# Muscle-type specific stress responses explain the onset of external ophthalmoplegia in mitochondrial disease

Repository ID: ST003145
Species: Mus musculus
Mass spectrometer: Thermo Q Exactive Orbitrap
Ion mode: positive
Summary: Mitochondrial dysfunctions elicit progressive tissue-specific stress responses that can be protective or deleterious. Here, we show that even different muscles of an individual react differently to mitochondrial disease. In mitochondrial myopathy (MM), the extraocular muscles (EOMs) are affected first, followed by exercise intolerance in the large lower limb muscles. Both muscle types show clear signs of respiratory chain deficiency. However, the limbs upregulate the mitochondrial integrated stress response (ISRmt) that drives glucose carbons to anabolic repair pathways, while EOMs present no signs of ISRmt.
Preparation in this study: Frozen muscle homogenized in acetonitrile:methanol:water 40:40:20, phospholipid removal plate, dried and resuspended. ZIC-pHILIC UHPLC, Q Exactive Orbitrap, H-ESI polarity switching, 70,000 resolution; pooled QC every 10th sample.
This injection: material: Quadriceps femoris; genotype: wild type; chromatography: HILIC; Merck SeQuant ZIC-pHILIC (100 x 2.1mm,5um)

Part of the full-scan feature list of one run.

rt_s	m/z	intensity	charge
393	59.073	2.2e6	-
394	204.115	9.2e6	1
401	104.071	3.9e6	-
403	127.073	1.3e7	1
407	299.171	1.8e7	1
407	119.090	1.7e7	-
407	130.086	8.5e6	1
407	141.084	3.3e6	1
407	150.089	3.2e6	-
408	61.040	2.4e6	-
409	118.086	5.3e8	1
409	132.102	1.5e8	1
409	86.096	2.7e7	1
409	133.105	1.0e7	1
411	58.065	3.7e6	-
411	118.082	3.7e6	-
411	118.090	3.3e6	1
412	119.090	2.9e7	1
412	118.091	4.0e6	-
412	59.073	2.5e6	-
414	235.165	2.4e6	-
415	400.183	2.6e6	-
417	86.096	1.2e7	-
417	218.139	2.6e6	-
417	72.081	2.1e6	-
418	174.185	3.3e7	1
418	138.049	1.1e7	-
418	332.164	3.6e6	-
422	138.043	3.6e6	1
424	137.046	3.6e8	1
424	150.058	1.4e8	1
424	269.088	1.4e8	1
424	133.032	7.8e7	1
424	248.149	6.5e7	1
424	164.092	6.2e7	1
424	104.053	6.5e6	1
424	141.084	2.4e6	-
425	537.169	1.4e7	1
425	151.062	6.7e6	1
426	104.053	8.7e6	-
426	418.139	6.6e6	1
426	83.060	4.7e6	-
430	227.114	5.9e6	-
430	194.085	3.8e6	-
437	104.071	9.1e6	-
437	83.060	8.2e6	-
437	171.113	5.4e6	-
437	74.096	5.2e6	-
437	123.055	4.0e6	-
437	82.053	3.5e6	1
437	291.070	2.8e6	1
437	61.040	2.6e6	-
440	138.055	1.4e7	1
442	139.050	9.6e6	-
444	83.060	6.3e6	-
445	138.055	4.0e7	1
445	188.071	2.6e7	1
445	139.050	2.2e7	1
445	228.098	8.3e6	1
445	104.071	7.8e6	-
445	118.086	5.4e6	-
445	157.061	3.6e6	1
446	205.097	3.9e7	1
452	201.052	4.5e6	1
456	58.065	4.5e6	-
458	83.060	3.3e6	-
460	224.113	7.5e6	1
460	58.065	7.1e6	-
460	104.071	5.9e6	-
461	116.107	6.1e7	1
461	117.110	4.0e6	1
463	112.050	3.4e6	-
466	104.071	9.2e6	-
466	177.087	3.0e6	-
467	173.092	3.3e6	-
467	224.128	2.6e6	-
467	74.097	2.4e6	-
468	112.051	7.7e6	1
470	244.093	3.1e7	1
471	487.178	1.5e7	1
473	104.071	2.1e7	1
474	218.114	2.2e6	1
477	72.081	1.4e7	-
480	72.081	3.3e7	-
480	119.090	8.2e6	1
481	72.081	3.8e7	-
484	118.086	1.7e8	1
484	72.081	4.0e7	1
485	130.086	1.4e7	-
486	119.090	8.9e6	-
486	224.113	5.6e6	1
487	104.071	4.9e6	-
487	184.064	4.7e6	1
489	130.086	2.5e7	1
489	103.050	8.2e6	1
489	352.171	7.8e6	1
489	83.060	5.7e6	-
489	114.066	2.9e6	-
491	257.074	4.8e6	1
492	235.092	9.8e6	1
492	103.050	7.3e6	1
492	378.133	4.1e6	1
501	170.092	2.1e7	1
502	118.086	6.2e6	-
502	83.060	3.9e6	-
502	74.096	3.7e6	-
504	160.097	1.1e7	-
504	282.120	2.6e6	1
505	116.071	3.2e8	-
505	83.060	3.6e6	-
506	299.171	8.6e6	1
508	150.089	1.0e7	2
509	70.065	3.7e7	1
509	231.134	3.4e6	1
511	116.071	5.1e8	1
511	117.074	2.8e7	1
513	267.137	8.4e6	1
514	83.060	4.0e6	-
514	189.123	2.2e6	1
518	229.155	1.7e8	1
518	198.089	3.7e6	1
520	588.110	5.9e6	1
521	284.099	2.4e6	1
522	104.071	1.2e7	1
522	313.151	3.3e6	1
522	146.081	3.2e6	1
523	212.095	4.2e7	1
523	136.076	1.7e7	1
523	118.086	5.7e6	-
523	83.060	4.9e6	-
523	90.091	4.6e6	-
523	74.096	4.2e6	-
523	148.097	3.4e6	1
523	147.044	2.6e6	1
525	182.081	1.4e8	1
525	165.055	1.7e7	1
526	161.092	5.1e6	-
526	255.145	2.5e6	1
527	104.071	8.7e6	-
527	114.066	2.3e6	-
529	162.112	1.1e9	1
529	146.117	8.0e6	-
529	130.159	3.1e6	-
530	166.053	8.2e6	1
530	163.110	4.9e6	-
532	160.124	3.5e6	-
532	183.043	3.0e6	-
533	162.112	1.1e9	1
534	160.133	1.5e9	1
534	58.065	7.9e6	-
534	161.130	4.7e6	-
535	58.065	1.0e7	-
535	348.133	4.8e6	-
535	59.073	3.6e6	-
535	60.081	2.6e6	-
536	160.122	2.8e6	-
537	146.118	5.3e7	1
539	160.142	7.1e6	-
539	279.145	4.1e6	1
540	175.108	4.3e7	1
540	199.037	2.7e6	-
540	240.108	2.2e6	-
542	357.213	2.6e7	1
543	247.058	2.7e6	1
543	169.036	2.5e6	-
544	262.129	5.6e6	1
549	385.129	8.6e6	1
549	104.071	4.8e6	-
549	74.096	3.0e6	-
551	225.116	2.2e6	2
555	118.086	8.4e6	-
555	248.113	4.6e6	1
555	121.570	2.5e6	-
556	452.217	4.0e6	1
556	167.049	2.4e6	-
556	96.068	2.1e6	-
558	241.027	2.5e6	-
561	241.233	2.8e6	-
562	141.582	3.3e6	-
562	109.076	2.7e6	-
564	241.129	3.6e9	1
564	285.119	1.3e8	1
564	121.068	1.2e8	-
564	212.103	9.4e7	1
564	170.092	5.7e7	1
564	242.127	4.4e7	-
564	121.570	1.3e7	-
564	197.140	1.3e7	1
564	168.113	1.1e7	1
564	176.128	7.7e6	-
564	96.068	6.5e6	-
564	95.060	4.2e6	-
564	83.060	3.7e6	-
564	60.281	3.5e6	-
564	124.087	3.4e6	-
564	194.092	2.4e6	-
564	241.529	2.2e6	-
564	180.113	2.2e6	-
565	481.252	1.1e8	1
565	721.374	6.8e6	1
565	224.103	5.7e6	-
565	153.066	3.2e6	-
568	241.106	3.3e6	-
572	276.192	3.6e7	1
572	74.060	5.5e6	-
572	90.055	3.2e6	-
572	138.600	2.1e6	-
577	120.066	7.1e7	-
579	401.214	2.2e6	1
582	120.066	1.1e8	-
582	212.095	5.4e7	1
582	256.093	1.6e7	1
582	104.071	1.3e7	1
582	74.060	1.2e7	1
582	102.055	1.1e7	-
582	74.096	8.9e6	1
582	118.086	8.2e6	1
582	83.060	7.8e6	1
582	171.113	4.2e6	-
582	194.085	3.2e6	1
582	82.053	2.9e6	-
587	143.049	1.8e7	-
587	118.086	6.8e6	-
587	74.096	4.2e6	-
587	184.073	3.4e6	-
587	108.011	2.8e6	-
589	258.110	4.5e8	1
590	83.060	3.2e6	-
591	255.145	2.6e6	-
593	132.066	1.1e7	1
593	108.011	6.2e6	-
594	126.022	6.3e8	1
594	251.037	1.4e8	1
594	143.049	2.5e7	1
594	167.049	1.1e7	1
594	393.078	7.4e6	1
594	643.107	2.8e6	1
594	768.121	2.4e6	1
596	132.077	1.7e9	1
596	376.051	4.3e7	1
596	501.066	3.3e7	1
596	133.074	1.9e7	-
596	626.080	1.7e7	1
596	518.093	1.2e7	1
596	127.021	5.1e6	-
596	751.095	3.2e6	1
599	132.070	2.7e7	-
599	132.069	1.1e7	-
599	757.149	2.3e6	-
599	261.145	2.2e6	-
600	507.121	1.9e7	1
600	257.091	6.8e6	-
600	632.135	6.3e6	1
600	132.086	6.3e6	-
600	126.018	4.5e6	-
600	382.106	2.4e6	-
601	215.070	4.9e6	-
602	90.055	6.3e7	-
602	513.176	1.5e7	1
602	638.190	4.5e6	1
604	132.077	4.7e9	-
604	133.074	5.2e7	-
605	644.245	6.8e6	1
606	263.146	3.4e8	1
606	90.055	6.9e7	1
606	132.072	4.3e7	-
606	134.081	2.4e7	1
606	650.300	7.1e6	1
606	87.079	4.4e6	-
606	775.314	3.5e6	-
606	769.258	2.8e6	-
607	132.083	3.7e7	-
607	519.230	2.3e7	1
607	132.036	1.4e7	-
607	132.084	1.4e7	-
607	72.055	3.8e6	-
607	656.354	2.3e6	-
608	132.081	3.9e7	-
608	525.285	2.1e7	1
608	264.143	6.3e6	-
608	132.089	5.0e6	-
608	388.160	3.6e6	-
608	394.215	2.2e6	-
609	114.066	1.9e7	1
609	132.118	1.3e7	-
609	132.088	5.5e6	-
609	132.066	5.1e6	-
611	133.080	2.3e8	1
611	132.240	2.6e6	-
612	132.067	7.1e6	-
612	132.093	4.6e6	-
612	132.058	3.2e6	-
613	439.161	5.6e6	-
613	132.120	4.3e6	-
613	132.061	3.9e6	-
615	130.050	8.7e7	1
615	110.027	2.2e6	-
616	308.091	1.7e8	1
616	84.044	6.0e6	-
616	132.118	5.9e6	-
616	615.174	2.9e6	-
618	147.076	1.6e8	1
619	133.061	1.0e7	-
619	88.112	3.2e6	-
620	257.124	4.5e6	1
625	106.086	3.2e7	1
625	146.092	1.1e7	1
627	184.073	6.7e7	1
627	148.060	5.4e7	1
627	227.099	3.4e6	-
628	358.183	2.2e6	-
629	227.114	1.2e9	1
629	198.087	1.3e7	1
629	209.103	5.2e6	-
629	110.071	5.2e6	1
630	271.104	4.2e7	1
630	453.220	3.6e7	1
630	210.087	3.5e7	1
630	228.111	1.5e7	-
630	114.061	5.4e6	-
630	164.082	3.3e6	1
631	227.126	6.8e6	-
633	156.077	2.8e7	1
633	181.108	1.2e7	1
633	227.123	6.0e6	-
633	216.063	4.1e6	-
634	90.055	1.7e7	-
634	104.071	5.4e6	-
634	118.086	4.2e6	-
634	158.154	3.2e6	1
635	110.071	3.2e6	-
636	106.086	7.7e6	-
637	83.060	3.1e6	-
637	245.113	3.1e6	1
638	438.202	2.7e6	-
640	106.050	2.4e7	1
640	76.039	1.7e7	-
640	60.045	2.5e6	-
641	285.119	2.3e6	1
643	212.095	5.7e7	1
643	170.092	1.0e7	1
643	171.113	3.5e6	1
643	194.085	3.3e6	-
644	176.103	6.8e7	-
644	76.039	4.2e7	1
644	134.045	1.4e7	1
644	245.061	2.4e6	2
647	132.077	2.9e8	-
647	489.115	1.7e7	1
647	218.114	1.2e7	1
647	74.096	4.5e6	-
648	83.061	2.7e6	-
649	176.103	1.4e8	1
649	159.076	4.8e7	1
652	132.077	1.0e9	1
652	133.080	4.7e7	1
652	126.022	2.1e7	-
652	90.055	1.4e7	-
652	241.129	1.1e7	1
652	133.074	1.1e7	-
652	231.098	4.5e6	1
652	118.086	4.3e6	1
652	224.128	3.3e6	-
652	276.119	2.5e6	1
652	325.113	2.2e6	1
654	104.071	2.8e6	-
654	339.070	2.4e6	1
655	118.061	7.4e6	1
655	325.043	4.8e6	1
656	168.044	8.0e6	1
656	315.059	2.6e6	1
658	360.150	2.2e7	1
658	174.149	3.6e6	1
661	74.096	5.9e6	-
663	104.071	2.5e6	-
666	83.060	2.9e6	-
668	428.037	2.3e6	1
671	697.101	4.1e7	1
671	77.454	2.3e6	-
672	349.054	3.0e8	1
672	137.046	1.4e8	1
672	114.066	5.4e6	-
672	97.028	5.0e6	1
673	579.073	2.9e6	1
673	231.026	2.3e6	1
676	83.060	5.2e6	-
676	104.071	3.3e6	-
677	74.096	6.1e6	-
679	83.060	2.9e6	-
680	324.059	2.4e6	1
686	522.203	5.0e6	-
691	156.077	4.8e6	-
698	132.077	9.8e6	-
698	83.060	2.4e6	-
699	74.096	5.8e6	-
703	74.096	5.2e6	-
703	156.077	4.5e6	-
713	74.096	6.7e6	-
713	118.086	2.7e6	-
716	364.065	1.4e7	1
